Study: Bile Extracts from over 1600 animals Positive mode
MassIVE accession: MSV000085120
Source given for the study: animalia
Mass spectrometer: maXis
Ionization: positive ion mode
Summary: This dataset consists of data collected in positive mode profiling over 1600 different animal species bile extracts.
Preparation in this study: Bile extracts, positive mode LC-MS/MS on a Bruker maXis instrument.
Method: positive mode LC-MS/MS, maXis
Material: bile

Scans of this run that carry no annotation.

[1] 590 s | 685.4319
```text
mz[685.4321]=100
```

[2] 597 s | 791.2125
```text
mz[130.1629]=3
mz[135.0057]=12
mz[158.9606]=19
mz[184.0731]=19
mz[200.9490]=10
mz[216.9169]=7
mz[226.9537]=31
mz[243.9396]=7
mz[244.9824]=16
mz[270.9367]=4
mz[270.9796]=10
mz[294.9332]=3
mz[336.9298]=6
mz[352.8955]=4
mz[359.0437]=3
mz[379.9188]=4
mz[380.9565]=5
mz[791.2120]=100
```

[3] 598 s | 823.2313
```text
mz[135.0046]=2
mz[158.1453]=2
mz[158.9686]=5
mz[200.9493]=2
mz[216.9221]=5
mz[218.9157]=2
mz[226.9476]=8
mz[270.9695]=3
mz[299.0662]=2
mz[314.9968]=3
mz[355.0586]=2
mz[357.0726]=2
mz[359.0331]=2
mz[685.3090]=2
mz[685.4351]=10
mz[686.4322]=8
mz[687.4312]=2
mz[823.2336]=100
```

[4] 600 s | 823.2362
```text
mz[158.9561]=5
mz[184.0765]=5
mz[200.9473]=3
mz[216.9173]=7
mz[218.9158]=6
mz[226.9521]=17
mz[260.9652]=3
mz[264.2637]=4
mz[270.9702]=6
mz[286.9949]=3
mz[299.0524]=3
mz[352.8945]=5
mz[420.8685]=4
mz[628.6042]=4
mz[685.4449]=13
mz[686.4229]=5
mz[687.4409]=4
mz[823.2355]=100
```

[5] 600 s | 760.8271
```text
mz[101.0622]=7
mz[135.0066]=21
mz[140.0657]=6
mz[158.9632]=31
mz[184.0735]=17
mz[200.9556]=21
mz[216.9207]=41
mz[218.9171]=14
mz[226.9492]=100
mz[270.9709]=15
mz[294.9380]=10
mz[352.8763]=10
mz[354.8924]=6
mz[362.9004]=7
mz[404.9205]=6
mz[420.8693]=5
mz[437.2041]=7
mz[691.4255]=7
```

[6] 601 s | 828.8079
```text
mz[135.0064]=9
mz[158.9661]=12
mz[184.0769]=10
mz[200.9540]=21
mz[216.9234]=34
mz[226.9489]=100
mz[244.9836]=9
mz[264.2640]=20
mz[270.9731]=17
mz[294.9490]=11
mz[352.8992]=24
mz[354.8943]=10
mz[825.1096]=10
mz[825.1760]=10
mz[825.2406]=37
mz[826.2156]=32
mz[827.1950]=12
mz[827.2514]=14
```

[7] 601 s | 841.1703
```text
mz[135.0046]=5
mz[146.9841]=4
mz[158.9617]=17
mz[200.9526]=6
mz[226.9507]=100
mz[227.9489]=7
mz[270.9800]=8
mz[294.9347]=14
mz[298.0097]=5
mz[336.9233]=4
mz[362.8761]=5
mz[362.9225]=35
mz[363.9338]=5
mz[430.9115]=21
mz[498.8989]=5
mz[566.8593]=4
mz[839.1766]=47
mz[841.1702]=46
```

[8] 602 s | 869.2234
```text
mz[135.0015]=5
mz[146.9806]=8
mz[158.9636]=6
mz[200.9427]=10
mz[216.9227]=7
mz[226.9514]=63
mz[270.9751]=12
mz[294.9417]=5
mz[326.8916]=6
mz[373.1015]=5
mz[392.8846]=6
mz[404.9022]=5
mz[430.9128]=10
mz[620.4880]=5
mz[802.5325]=11
mz[866.6802]=15
mz[867.6475]=15
mz[869.2273]=100
```

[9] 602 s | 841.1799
```text
mz[135.0054]=4
mz[158.9664]=7
mz[184.0686]=3
mz[200.9476]=4
mz[226.8905]=6
mz[226.9537]=100
mz[227.9534]=8
mz[270.9831]=4
mz[294.9273]=14
mz[298.0279]=3
mz[301.0591]=3
mz[336.9218]=4
mz[362.9231]=44
mz[430.9158]=24
mz[498.9102]=7
mz[839.0015]=3
mz[839.1802]=69
mz[841.1838]=61
```

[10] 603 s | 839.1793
```text
mz[158.9623]=5
mz[223.0547]=2
mz[226.9501]=56
mz[227.9597]=2
mz[270.9804]=3
mz[294.9330]=5
mz[299.0510]=3
mz[355.0616]=3
mz[357.0637]=3
mz[362.9234]=13
mz[430.9108]=7
mz[432.9369]=2
mz[498.9218]=2
mz[839.1791]=100
```

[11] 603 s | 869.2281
```text
mz[135.0094]=7
mz[158.9628]=13
mz[200.9575]=16
mz[226.9504]=100
mz[270.9827]=13
mz[294.9278]=12
mz[326.8965]=7
mz[336.9287]=11
mz[352.8893]=8
mz[362.9178]=15
mz[394.8794]=10
mz[404.9187]=8
mz[460.8692]=7
mz[462.8788]=8
mz[574.8531]=7
mz[866.6643]=28
mz[867.6748]=12
mz[869.2280]=99
```

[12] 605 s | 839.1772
```text
mz[135.0032]=2
mz[158.9645]=8
mz[176.0707]=2
mz[200.9484]=2
mz[226.9506]=49
mz[270.9744]=3
mz[294.9416]=7
mz[301.0521]=2
mz[336.9265]=2
mz[355.0606]=2
mz[356.0667]=2
mz[357.0658]=3
mz[362.9202]=18
mz[430.9123]=10
mz[839.1772]=100
```

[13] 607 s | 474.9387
```text
mz[107.0197]=5
mz[134.9790]=14
mz[135.0028]=100
mz[158.9633]=6
mz[200.9491]=22
mz[205.0381]=4
mz[270.9561]=5
mz[417.2909]=5
mz[473.3345]=6
```

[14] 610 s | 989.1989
```text
mz[158.9635]=6
mz[200.9405]=7
mz[226.9553]=48
mz[227.9604]=5
mz[270.9803]=20
mz[311.9245]=7
mz[362.9301]=10
mz[430.9069]=10
mz[454.8662]=5
mz[474.9376]=6
mz[508.8999]=6
mz[515.9907]=8
mz[550.0118]=5
mz[583.8544]=6
mz[849.6362]=6
mz[854.6404]=9
mz[855.6986]=6
mz[989.2027]=100
```

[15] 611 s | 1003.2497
```text
mz[135.0061]=1
mz[200.9494]=1
mz[223.0631]=1
mz[225.0454]=1
mz[226.9547]=4
mz[285.0074]=1
mz[299.0656]=2
mz[355.0686]=3
mz[356.0706]=1
mz[357.0697]=1
mz[359.0327]=3
mz[362.9272]=2
mz[371.1024]=1
mz[372.1043]=1
mz[373.0865]=2
mz[374.0790]=1
mz[430.9106]=1
mz[1003.2523]=100
```

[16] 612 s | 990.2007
```text
mz[158.9645]=11
mz[200.9549]=7
mz[216.9123]=6
mz[226.9526]=32
mz[270.9738]=13
mz[336.9342]=6
mz[362.9254]=5
mz[378.9249]=7
mz[446.8918]=5
mz[448.9410]=6
mz[488.8871]=5
mz[516.9230]=8
mz[584.9025]=6
mz[854.6052]=6
mz[854.6597]=22
mz[855.6279]=9
mz[855.6650]=10
mz[990.2032]=100
```

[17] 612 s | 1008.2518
```text
mz[1003.2504]=5
mz[1004.2524]=57
mz[1005.2491]=100
mz[1006.2495]=70
mz[1008.2502]=16
```

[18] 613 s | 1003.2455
```text
mz[167.0557]=1
mz[223.0637]=1
mz[226.9513]=2
mz[299.0559]=2
mz[300.0597]=1
mz[355.0717]=3
mz[356.0636]=2
mz[357.0351]=1
mz[357.0670]=2
mz[359.0185]=1
mz[360.0329]=1
mz[361.0279]=1
mz[371.0968]=2
mz[372.1019]=1
mz[373.0946]=1
mz[429.0943]=1
mz[430.0845]=1
mz[1003.2477]=100
```

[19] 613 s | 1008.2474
```text
mz[226.9499]=4
mz[1003.2484]=6
mz[1004.2465]=61
mz[1005.2448]=100
mz[1006.0488]=3
mz[1006.2426]=69
mz[1008.2491]=18
```

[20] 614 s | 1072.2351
```text
mz[226.9504]=36
mz[433.0801]=21
mz[467.1053]=22
mz[507.0953]=43
mz[508.0970]=25
mz[541.1201]=100
mz[542.1214]=53
mz[543.1198]=32
mz[544.1166]=13
mz[581.1121]=13
mz[615.1414]=38
mz[616.1445]=21
mz[617.1353]=23
mz[1003.2535]=53
mz[1004.2387]=39
mz[1005.2543]=39
mz[1006.2346]=25
mz[1007.2322]=16
```

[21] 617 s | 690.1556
```text
mz[167.0569]=3
mz[216.9201]=3
mz[225.0405]=3
mz[226.0402]=3
mz[226.9526]=4
mz[227.0368]=3
mz[239.0933]=3
mz[240.0944]=2
mz[241.0952]=3
mz[355.0702]=2
mz[357.0646]=4
mz[359.0275]=5
mz[360.0279]=4
mz[361.0197]=7
mz[362.0269]=4
mz[431.0775]=2
mz[432.0722]=3
mz[690.1536]=100
```

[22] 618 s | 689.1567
```text
mz[167.0558]=5
mz[225.0418]=5
mz[226.0419]=3
mz[227.0343]=3
mz[239.0930]=6
mz[240.0927]=3
mz[241.0946]=4
mz[301.0507]=3
mz[356.0692]=3
mz[357.0617]=4
mz[359.0276]=8
mz[360.0261]=7
mz[361.0206]=10
mz[362.0266]=3
mz[430.0840]=3
mz[431.0815]=5
mz[686.4332]=2
mz[689.1561]=100
```

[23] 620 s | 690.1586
```text
mz[158.9643]=6
mz[167.0540]=6
mz[216.9215]=12
mz[225.0439]=8
mz[226.0444]=5
mz[226.9478]=17
mz[227.0401]=7
mz[239.0932]=7
mz[241.0881]=5
mz[357.0656]=7
mz[358.0570]=6
mz[359.0258]=6
mz[360.0255]=8
mz[361.0208]=12
mz[362.0249]=7
mz[431.0783]=5
mz[686.4507]=6
mz[690.1596]=100
```

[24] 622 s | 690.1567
```text
mz[158.9661]=10
mz[200.9555]=9
mz[216.9248]=13
mz[225.0390]=7
mz[226.9499]=20
mz[227.0370]=6
mz[239.0926]=7
mz[240.0909]=7
mz[241.0973]=6
mz[352.9004]=8
mz[357.0697]=9
mz[358.0674]=9
mz[360.0222]=11
mz[361.0270]=13
mz[362.0167]=10
mz[363.0220]=7
mz[432.0800]=6
mz[690.1600]=100
```

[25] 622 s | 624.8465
```text
mz[99.9949]=5
mz[135.0033]=12
mz[158.9606]=18
mz[200.9557]=15
mz[216.9215]=34
mz[226.9537]=51
mz[270.9720]=7
mz[311.2890]=5
mz[340.3471]=9
mz[393.9725]=6
mz[455.9957]=7
mz[475.9961]=8
mz[477.9742]=7
mz[539.9993]=21
mz[558.0135]=8
mz[621.9083]=6
mz[622.0291]=100
mz[623.0449]=18
```

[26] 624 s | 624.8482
```text
mz[158.9611]=16
mz[200.9505]=9
mz[216.9228]=18
mz[226.9502]=16
mz[270.9839]=4
mz[340.3572]=4
mz[353.9489]=5
mz[395.9550]=4
mz[415.9707]=4
mz[477.9706]=9
mz[478.0061]=5
mz[539.9473]=5
mz[540.0121]=15
mz[540.9969]=4
mz[558.0146]=5
mz[622.0280]=100
mz[623.0004]=14
mz[623.0364]=18
```

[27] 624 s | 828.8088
```text
mz[135.0040]=20
mz[158.9657]=36
mz[184.0689]=16
mz[200.9483]=10
mz[216.9242]=49
mz[218.9108]=10
mz[226.9502]=100
mz[270.9138]=7
mz[270.9473]=7
mz[270.9866]=10
mz[284.9213]=11
mz[294.9279]=7
mz[336.9468]=7
mz[352.8998]=23
mz[354.8957]=8
mz[362.9212]=15
mz[420.8822]=24
mz[430.9164]=7
```

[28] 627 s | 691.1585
```text
mz[135.0073]=8
mz[158.9163]=6
mz[158.9649]=20
mz[167.0538]=7
mz[200.9465]=6
mz[216.9227]=37
mz[218.9171]=8
mz[226.9129]=5
mz[226.9530]=62
mz[241.0963]=7
mz[270.9833]=10
mz[294.9346]=5
mz[352.8903]=6
mz[352.9078]=9
mz[361.0360]=5
mz[689.0282]=9
mz[689.1583]=100
mz[691.1570]=70
```

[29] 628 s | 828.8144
```text
mz[134.9959]=13
mz[158.9634]=24
mz[184.0699]=10
mz[200.9500]=14
mz[216.9234]=36
mz[218.9145]=13
mz[226.9520]=100
mz[270.9767]=9
mz[284.9081]=6
mz[294.9409]=21
mz[336.9218]=6
mz[352.9017]=22
mz[362.9258]=22
mz[420.8253]=8
mz[420.8921]=7
mz[430.9287]=11
mz[472.8965]=8
mz[608.8771]=6
```

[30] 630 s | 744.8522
```text
mz[135.0012]=35
mz[144.9876]=5
mz[158.9627]=13
mz[200.9510]=100
mz[202.9951]=6
mz[226.9487]=33
mz[269.9969]=10
mz[270.9758]=80
mz[271.9793]=12
mz[272.9734]=9
mz[294.9446]=6
mz[325.2149]=7
mz[336.9248]=42
mz[362.9221]=6
mz[404.9193]=17
mz[430.8743]=8
mz[674.5971]=7
mz[678.5980]=13
```

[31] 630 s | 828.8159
```text
mz[134.9818]=7
mz[135.0020]=14
mz[146.9851]=6
mz[158.9712]=15
mz[200.9401]=12
mz[216.9254]=32
mz[218.9184]=6
mz[226.9505]=100
mz[242.9339]=5
mz[244.9714]=9
mz[270.9683]=17
mz[286.9796]=7
mz[294.9406]=13
mz[315.0121]=5
mz[336.9160]=10
mz[352.8991]=11
mz[362.9199]=11
mz[420.8810]=18
```

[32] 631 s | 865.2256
```text
mz[135.0021]=6
mz[146.9843]=13
mz[158.9639]=13
mz[200.9518]=14
mz[216.9287]=8
mz[226.9506]=35
mz[255.9801]=6
mz[264.0361]=7
mz[270.9757]=23
mz[300.0538]=6
mz[314.9937]=7
mz[336.9272]=6
mz[362.9181]=7
mz[404.9204]=6
mz[456.8418]=7
mz[862.6624]=15
mz[863.6921]=7
mz[865.2286]=100
```

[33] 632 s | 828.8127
```text
mz[158.9665]=18
mz[184.0759]=14
mz[200.9541]=18
mz[216.9089]=28
mz[216.9283]=35
mz[218.9149]=10
mz[226.9519]=100
mz[227.9523]=12
mz[270.9798]=29
mz[284.9002]=8
mz[294.9305]=10
mz[336.9275]=18
mz[352.8784]=9
mz[362.9251]=13
mz[420.8572]=11
mz[430.8376]=8
mz[430.8925]=9
mz[437.2058]=9
```

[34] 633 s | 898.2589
```text
mz[135.0025]=9
mz[158.9676]=8
mz[200.9576]=7
mz[216.9224]=13
mz[218.9253]=5
mz[226.9482]=44
mz[270.9819]=10
mz[284.9062]=6
mz[294.9420]=5
mz[336.9031]=5
mz[352.8961]=14
mz[354.8990]=8
mz[356.0644]=7
mz[362.9272]=7
mz[420.8782]=15
mz[422.9083]=5
mz[430.9025]=9
mz[898.2615]=100
```

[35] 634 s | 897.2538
```text
mz[158.9614]=6
mz[200.9530]=4
mz[216.9211]=10
mz[226.9126]=7
mz[226.9508]=37
mz[270.9780]=7
mz[294.9283]=4
mz[352.8996]=10
mz[354.8896]=5
mz[355.0643]=5
mz[362.9037]=6
mz[420.8870]=6
mz[430.8887]=4
mz[430.9124]=5
mz[488.8627]=5
mz[498.9108]=6
mz[894.6964]=5
mz[897.2527]=100
```

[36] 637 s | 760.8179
```text
mz[135.0047]=6
mz[158.9618]=11
mz[164.0071]=9
mz[176.0688]=5
mz[184.0745]=10
mz[200.9508]=15
mz[216.9205]=38
mz[218.9211]=20
mz[225.9015]=4
mz[226.9492]=100
mz[227.8539]=4
mz[269.9937]=4
mz[270.9835]=9
mz[352.9008]=8
mz[353.8988]=5
mz[354.9028]=6
mz[362.9324]=8
mz[488.8472]=5
```

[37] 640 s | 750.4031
```text
mz[135.0014]=9
mz[158.9639]=5
mz[216.9218]=5
mz[226.9520]=14
mz[270.9763]=12
mz[616.5688]=4
mz[709.3793]=100
mz[710.2612]=3
mz[710.3817]=52
mz[711.3859]=56
mz[712.3844]=23
mz[713.3912]=4
mz[747.5024]=3
mz[750.4005]=6
```

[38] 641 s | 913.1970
```text
mz[135.0044]=3
mz[158.9643]=10
mz[200.9492]=13
mz[218.9259]=3
mz[226.9515]=36
mz[270.9753]=15
mz[298.0118]=4
mz[336.9018]=4
mz[336.9275]=11
mz[355.0635]=5
mz[356.9906]=4
mz[357.0635]=4
mz[362.8993]=3
mz[362.9377]=4
mz[404.8872]=5
mz[420.8743]=5
mz[430.9018]=3
mz[913.2026]=100
```

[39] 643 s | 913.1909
```text
mz[135.0013]=6
mz[158.9635]=4
mz[200.9565]=8
mz[226.9510]=23
mz[270.9770]=11
mz[294.9383]=3
mz[297.0890]=4
mz[299.0589]=5
mz[310.9253]=3
mz[336.9274]=5
mz[355.0618]=5
mz[357.0514]=5
mz[362.9034]=3
mz[372.0967]=5
mz[430.9186]=4
mz[472.8886]=3
mz[515.9118]=3
mz[913.1972]=100
```

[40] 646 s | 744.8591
```text
mz[135.0039]=52
mz[158.9430]=7
mz[158.9675]=11
mz[176.0607]=6
mz[200.9066]=6
mz[200.9536]=100
mz[202.9937]=10
mz[226.9492]=48
mz[240.8657]=5
mz[270.9771]=65
mz[294.9334]=10
mz[324.9010]=6
mz[336.8735]=8
mz[336.9288]=30
mz[338.9595]=9
mz[404.9160]=7
mz[406.9420]=19
mz[463.2290]=6
```

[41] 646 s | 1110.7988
```text
mz[135.0104]=6
mz[158.9676]=14
mz[226.9540]=100
mz[227.9561]=6
mz[270.9752]=21
mz[294.9468]=13
mz[352.9074]=10
mz[362.9204]=35
mz[430.9193]=50
mz[431.9229]=10
mz[498.9045]=49
mz[566.8182]=6
mz[566.8839]=32
mz[634.8790]=23
mz[702.8610]=12
mz[770.8566]=19
mz[838.8097]=6
mz[838.8525]=11
```

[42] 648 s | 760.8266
```text
mz[135.0013]=7
mz[158.9644]=25
mz[164.0086]=9
mz[176.0610]=5
mz[200.9327]=5
mz[200.9546]=16
mz[216.9271]=38
mz[218.9210]=8
mz[226.9531]=100
mz[270.9764]=17
mz[285.9910]=6
mz[313.2686]=6
mz[352.9023]=14
mz[362.9012]=5
mz[420.8882]=10
mz[422.9640]=7
mz[599.4839]=6
mz[599.5234]=5
```

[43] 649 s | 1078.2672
```text
mz[226.9510]=6
mz[299.0580]=2
mz[300.0594]=1
mz[355.0694]=4
mz[356.0717]=1
mz[357.0645]=3
mz[359.0706]=1
mz[362.9205]=2
mz[371.1015]=2
mz[372.1090]=1
mz[373.0650]=1
mz[373.0929]=2
mz[430.0901]=1
mz[430.9203]=1
mz[431.0930]=1
mz[446.1195]=1
mz[498.8946]=1
mz[1078.2686]=100
```

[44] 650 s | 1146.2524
```text
mz[226.9506]=31
mz[270.9756]=11
mz[467.1005]=26
mz[507.0896]=14
mz[541.1159]=100
mz[542.1185]=61
mz[543.1158]=47
mz[581.1146]=43
mz[582.0969]=16
mz[583.1058]=17
mz[615.1345]=49
mz[616.1467]=23
mz[617.1396]=12
mz[1077.2588]=35
mz[1078.2688]=52
mz[1079.2670]=56
mz[1080.2606]=33
mz[1081.2767]=18
```

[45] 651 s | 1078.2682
```text
mz[167.0565]=1
mz[223.0655]=1
mz[226.9485]=3
mz[299.0616]=1
mz[355.0678]=2
mz[356.0685]=3
mz[357.0646]=2
mz[359.0168]=1
mz[360.0267]=1
mz[361.0263]=1
mz[371.1106]=1
mz[373.0767]=1
mz[373.1071]=1
mz[430.0911]=1
mz[430.9172]=1
mz[445.1230]=1
mz[464.9141]=1
mz[1078.2684]=100
```

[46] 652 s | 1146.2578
```text
mz[226.9520]=20
mz[430.9154]=12
mz[467.1005]=27
mz[469.1027]=12
mz[541.1179]=100
mz[542.1274]=49
mz[543.1245]=42
mz[581.1061]=22
mz[582.1028]=15
mz[583.1157]=14
mz[615.1351]=34
mz[616.1376]=19
mz[617.1311]=13
mz[1077.2812]=35
mz[1078.2616]=35
mz[1079.2758]=39
mz[1080.2743]=34
mz[1081.2507]=15
```

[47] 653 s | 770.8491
```text
mz[158.9648]=21
mz[226.9502]=100
mz[227.9559]=3
mz[294.9355]=10
mz[362.9249]=16
mz[430.9079]=9
```

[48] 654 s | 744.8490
```text
mz[134.9729]=9
mz[135.0004]=50
mz[158.9689]=13
mz[200.9502]=100
mz[202.9775]=8
mz[226.9458]=43
mz[265.9597]=7
mz[269.9738]=6
mz[270.9267]=16
mz[270.9730]=67
mz[294.9328]=10
mz[336.9278]=18
mz[338.9652]=8
mz[340.0187]=7
mz[404.9094]=11
mz[406.9478]=17
mz[431.9168]=7
mz[474.9268]=6
```

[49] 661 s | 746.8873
```text
mz[135.0005]=42
mz[158.9627]=13
mz[176.0625]=7
mz[184.0751]=7
mz[200.9150]=7
mz[200.9491]=68
mz[202.9909]=16
mz[226.9447]=21
mz[269.9977]=11
mz[270.9744]=100
mz[271.9774]=17
mz[336.9221]=25
mz[406.9680]=13
mz[430.9082]=5
mz[474.9243]=7
mz[477.0073]=6
mz[709.3710]=11
mz[710.3843]=7
```

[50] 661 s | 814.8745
```text
mz[134.0199]=4
mz[135.0047]=31
mz[158.9623]=8
mz[184.0755]=6
mz[200.9176]=5
mz[200.9520]=42
mz[226.9503]=43
mz[270.9070]=7
mz[270.9767]=100
mz[272.9438]=5
mz[310.9830]=4
mz[315.0086]=5
mz[336.9296]=20
mz[404.9121]=14
mz[406.9182]=8
mz[406.9608]=7
mz[474.9319]=13
mz[542.9369]=5
```

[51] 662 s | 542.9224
```text
mz[135.0027]=100
mz[136.0052]=5
mz[158.9639]=3
mz[164.0331]=3
mz[200.9513]=26
mz[202.9835]=5
mz[226.9524]=6
mz[256.2574]=7
mz[270.9760]=17
mz[283.2553]=4
mz[284.2811]=5
mz[311.2784]=3
```

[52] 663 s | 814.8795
```text
mz[134.9998]=31
mz[158.9621]=20
mz[184.0714]=7
mz[200.9502]=38
mz[202.9880]=8
mz[226.9502]=58
mz[269.9732]=9
mz[270.9754]=100
mz[271.9723]=6
mz[336.8655]=5
mz[336.9115]=11
mz[337.9264]=5
mz[338.9549]=5
mz[362.9313]=12
mz[406.9607]=6
mz[430.9075]=9
mz[474.9295]=7
mz[518.7808]=5
```

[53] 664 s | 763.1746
```text
mz[158.9668]=5
mz[167.0535]=13
mz[200.9520]=4
mz[216.9166]=5
mz[225.0432]=6
mz[226.9481]=17
mz[239.0932]=7
mz[240.0826]=5
mz[270.9730]=6
mz[299.0601]=14
mz[300.0591]=8
mz[301.0554]=12
mz[356.0694]=4
mz[357.0624]=5
mz[359.0259]=7
mz[360.0254]=5
mz[361.0362]=5
mz[763.1752]=100
```

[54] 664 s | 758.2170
```text
mz[167.0553]=57
mz[221.0826]=9
mz[225.0427]=34
mz[226.9513]=18
mz[239.0934]=57
mz[240.0978]=11
mz[281.0488]=15
mz[299.0593]=100
mz[300.0589]=32
mz[301.0574]=21
mz[355.0665]=28
mz[359.0287]=68
mz[360.0270]=22
mz[361.0156]=12
mz[415.0340]=31
mz[416.0364]=11
mz[429.0901]=17
mz[503.1069]=10
```

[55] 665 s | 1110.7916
```text
mz[135.0029]=7
mz[158.9634]=21
mz[226.9222]=25
mz[226.9497]=84
mz[270.9700]=17
mz[294.9330]=8
mz[362.8650]=9
mz[362.9275]=64
mz[364.9322]=7
mz[430.9118]=100
mz[431.9028]=8
mz[498.8897]=25
mz[566.8834]=28
mz[583.9023]=7
mz[634.8810]=26
mz[702.8275]=7
mz[702.8688]=19
mz[770.8552]=14
```

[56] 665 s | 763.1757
```text
mz[167.0551]=7
mz[225.0443]=3
mz[226.9510]=7
mz[239.0955]=6
mz[240.0953]=3
mz[241.0937]=3
mz[299.0597]=9
mz[300.0602]=7
mz[301.0587]=5
mz[302.0602]=2
mz[355.0705]=3
mz[357.0532]=2
mz[359.0249]=6
mz[360.0221]=2
mz[361.0243]=5
mz[416.0330]=2
mz[417.0269]=3
mz[763.1763]=100
```

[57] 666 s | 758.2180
```text
mz[167.0553]=53
mz[225.0426]=34
mz[239.0922]=56
mz[240.0957]=10
mz[281.0506]=13
mz[299.0588]=100
mz[300.0583]=28
mz[301.0581]=13
mz[344.9723]=17
mz[355.0667]=24
mz[356.0618]=12
mz[359.0260]=57
mz[360.0261]=16
mz[361.0237]=10
mz[415.0328]=27
mz[416.0329]=11
mz[429.0865]=15
mz[503.1059]=14
```

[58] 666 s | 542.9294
```text
mz[135.0025]=100
mz[136.0080]=6
mz[158.9675]=4
mz[200.9468]=46
mz[202.9880]=12
mz[256.2192]=5
mz[256.2619]=12
mz[270.9766]=15
mz[308.9471]=4
mz[311.2669]=8
mz[311.2919]=5
mz[540.3195]=4
mz[540.4688]=5
mz[540.5295]=6
```

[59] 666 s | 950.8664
```text
mz[134.9983]=9
mz[158.9608]=24
mz[200.9511]=19
mz[226.9503]=66
mz[270.9749]=100
mz[271.9733]=8
mz[294.9459]=9
mz[336.9232]=25
mz[338.9511]=8
mz[362.9211]=14
mz[404.9051]=14
mz[406.9501]=36
mz[430.8982]=9
mz[472.8971]=25
mz[473.8971]=9
mz[474.9333]=32
mz[542.8867]=13
mz[678.8755]=8
```

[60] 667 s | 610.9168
```text
mz[107.9698]=4
mz[134.0189]=10
mz[134.9634]=4
mz[135.0022]=100
mz[136.0157]=5
mz[158.9653]=20
mz[200.9540]=74
mz[202.9908]=5
mz[226.9496]=15
mz[227.9561]=5
mz[264.2662]=6
mz[269.9918]=4
mz[270.9739]=58
mz[271.9826]=4
mz[336.9149]=11
mz[336.9865]=5
mz[379.8782]=6
mz[406.9200]=4
```

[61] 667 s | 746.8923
```text
mz[134.0237]=7
mz[135.0027]=40
mz[158.9639]=11
mz[200.9158]=13
mz[200.9514]=82
mz[201.9596]=8
mz[226.8948]=9
mz[226.9505]=48
mz[268.9427]=7
mz[270.9758]=100
mz[287.0101]=8
mz[299.0626]=11
mz[336.8877]=7
mz[336.9276]=30
mz[338.9751]=6
mz[404.9146]=9
mz[406.9417]=8
mz[709.3788]=10
```

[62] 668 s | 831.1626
```text
mz[135.0003]=7
mz[158.9637]=8
mz[184.0760]=8
mz[200.9578]=12
mz[216.9120]=10
mz[218.9208]=11
mz[226.9510]=75
mz[270.9569]=8
mz[270.9821]=13
mz[294.9301]=7
mz[352.8994]=15
mz[420.8739]=6
mz[430.9087]=11
mz[763.1837]=100
mz[764.1675]=59
mz[765.1786]=36
mz[766.1794]=16
mz[767.1757]=8
```

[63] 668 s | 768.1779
```text
mz[158.9640]=17
mz[226.9509]=100
mz[227.9519]=3
mz[294.9389]=8
mz[362.9213]=12
mz[430.9153]=6
mz[764.1778]=37
mz[765.0723]=12
mz[765.1787]=100
mz[766.1735]=69
mz[768.1755]=15
```

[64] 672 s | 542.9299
```text
mz[132.9865]=5
mz[135.0037]=100
mz[135.9783]=3
mz[136.0061]=4
mz[158.9600]=6
mz[175.0370]=4
mz[200.9509]=38
mz[202.9955]=6
mz[226.9602]=3
mz[256.2626]=11
mz[257.2594]=5
mz[270.9826]=15
mz[283.2575]=7
mz[311.2412]=4
mz[311.3016]=6
```

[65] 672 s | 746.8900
```text
mz[135.0036]=62
mz[158.9556]=11
mz[176.0662]=6
mz[200.9530]=53
mz[201.9513]=5
mz[202.9762]=6
mz[226.9520]=53
mz[270.9753]=100
mz[271.9769]=8
mz[272.0286]=5
mz[301.0556]=6
mz[336.9255]=19
mz[338.9388]=6
mz[338.9811]=5
mz[362.9191]=7
mz[404.9000]=6
mz[406.9419]=10
mz[709.3802]=12
```

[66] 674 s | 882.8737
```text
mz[134.9845]=7
mz[135.0027]=32
mz[158.9572]=12
mz[200.9540]=15
mz[226.9536]=41
mz[268.9267]=5
mz[270.9760]=100
mz[271.9872]=11
mz[294.9338]=8
mz[336.9239]=16
mz[338.9302]=7
mz[338.9690]=11
mz[362.9254]=11
mz[406.9558]=14
mz[430.9188]=6
mz[472.8950]=7
mz[474.9106]=9
mz[474.9441]=21
```

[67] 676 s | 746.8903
```text
mz[134.9694]=7
mz[135.0029]=68
mz[136.0015]=4
mz[158.9670]=14
mz[200.9512]=78
mz[202.9930]=4
mz[226.9506]=30
mz[269.9919]=6
mz[270.9755]=100
mz[299.0490]=5
mz[336.9276]=26
mz[338.9617]=4
mz[362.9162]=7
mz[404.9046]=9
mz[406.8922]=5
mz[430.9133]=6
mz[474.9414]=5
mz[709.3777]=10
```

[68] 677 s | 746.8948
```text
mz[134.9678]=8
mz[134.9823]=10
mz[135.0047]=58
mz[158.9633]=6
mz[159.9626]=6
mz[200.9117]=6
mz[200.9537]=47
mz[202.9885]=6
mz[226.9536]=39
mz[268.9648]=5
mz[269.9850]=8
mz[270.9770]=100
mz[271.9858]=12
mz[336.9291]=11
mz[404.8700]=5
mz[406.9578]=6
mz[474.9297]=11
mz[709.3746]=8
```

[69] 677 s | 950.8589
```text
mz[135.0033]=9
mz[158.9637]=19
mz[200.9529]=24
mz[226.9492]=57
mz[242.9501]=8
mz[269.9921]=13
mz[270.9810]=100
mz[271.9801]=10
mz[294.9484]=8
mz[336.9293]=14
mz[362.9235]=26
mz[404.9176]=13
mz[406.9456]=24
mz[407.9596]=7
mz[472.8980]=9
mz[473.9496]=12
mz[474.9388]=34
mz[542.9417]=8
```

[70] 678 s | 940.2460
```text
mz[135.0026]=8
mz[158.9582]=8
mz[226.9511]=100
mz[270.9720]=35
mz[294.9448]=7
mz[328.9292]=8
mz[352.8921]=7
mz[362.8853]=9
mz[362.9298]=28
mz[392.8755]=8
mz[430.8979]=19
mz[498.8922]=12
mz[528.8564]=8
mz[566.8959]=12
mz[634.8862]=7
mz[802.4800]=7
mz[869.6874]=7
mz[940.2452]=36
```

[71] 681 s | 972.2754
```text
mz[135.0007]=5
mz[158.9649]=4
mz[200.9599]=4
mz[226.9522]=100
mz[270.9791]=10
mz[294.9307]=13
mz[362.8492]=4
mz[362.9234]=58
mz[363.9296]=3
mz[374.0847]=4
mz[430.8343]=5
mz[430.9125]=48
mz[431.9029]=6
mz[498.8923]=18
mz[566.8936]=13
mz[634.8486]=3
mz[702.8683]=3
mz[972.2836]=39
```

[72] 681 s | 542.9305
```text
mz[134.0210]=10
mz[135.0015]=100
mz[154.0196]=6
mz[158.9617]=10
mz[162.0468]=6
mz[200.9502]=53
mz[202.9916]=17
mz[256.2690]=9
mz[270.9751]=37
mz[283.2610]=6
mz[311.2903]=10
mz[540.5420]=6
mz[541.3788]=7
```

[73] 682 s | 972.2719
```text
mz[147.0023]=4
mz[158.9628]=5
mz[226.9501]=100
mz[227.9559]=8
mz[270.9815]=5
mz[294.9376]=19
mz[362.8626]=7
mz[362.9225]=54
mz[406.9471]=4
mz[430.7965]=4
mz[430.9068]=47
mz[498.8435]=4
mz[498.9033]=27
mz[562.8713]=4
mz[566.8881]=6
mz[634.8687]=7
mz[702.8744]=8
mz[972.2700]=32
```

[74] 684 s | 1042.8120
```text
mz[158.9671]=14
mz[226.9068]=8
mz[226.9516]=100
mz[256.9672]=6
mz[270.9497]=5
mz[270.9774]=15
mz[294.9220]=12
mz[314.9994]=6
mz[362.9247]=64
mz[430.9182]=49
mz[431.9179]=10
mz[498.8986]=26
mz[499.8668]=5
mz[566.8705]=13
mz[566.9045]=18
mz[634.8892]=9
mz[770.8613]=10
mz[971.2677]=7
```
